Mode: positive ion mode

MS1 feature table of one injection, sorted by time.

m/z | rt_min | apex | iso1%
155.005 | 6.80 | 1.7e1 | -
236.943 | 6.80 | 7.1e0 | -
159.963 | 6.82 | 1.5e1 | -
391.282 | 6.82 | 1.4e1 | -
100.303 | 6.82 | 5.9e0 | -
144.959 | 6.84 | 1.1e1 | -
126.965 | 6.85 | 1.9e1 | -
281.055 | 6.85 | 1.7e1 | -
158.001 | 6.87 | 1.7e1 | -
313.902 | 6.87 | 1.5e1 | -
195.918 | 6.87 | 8.9e0 | -
100.960 | 6.89 | 2.5e1 | -
252.856 | 6.89 | 1.5e1 | -
303.876 | 6.90 | 1.6e1 | -
118.962 | 6.90 | 1.2e1 | -
128.026 | 6.90 | 8.1e0 | -
161.968 | 6.92 | 1.0e1 | -
195.991 | 6.94 | 5.7e0 | -
159.964 | 6.96 | 2.0e1 | -
223.990 | 6.96 | 1.3e1 | -
131.974 | 6.96 | 4.1e0 | -
109.968 | 6.97 | 2.0e1 | -
110.971 | 6.99 | 1.3e1 | -
128.030 | 6.99 | 1.1e1 | -
108.518 | 7.01 | 1.6e1 | -
113.013 | 7.01 | 7.4e0 | -
384.835 | 7.01 | 6.1e0 | -
102.092 | 7.04 | 1.1e1 | -
133.932 | 7.04 | 9.3e0 | -
181.926 | 7.06 | 2.4e1 | -
243.883 | 7.07 | 2.4e1 | -
291.882 | 7.07 | 1.5e1 | -
155.969 | 7.07 | 1.0e1 | -
110.955 | 7.07 | 9.6e0 | -
110.978 | 7.09 | 1.1e1 | -
391.283 | 7.11 | 1.1e1 | -
116.967 | 7.13 | 2.1e1 | -
158.001 | 7.13 | 1.5e1 | -
223.061 | 7.13 | 9.1e0 | -
155.004 | 7.14 | 1.5e1 | -
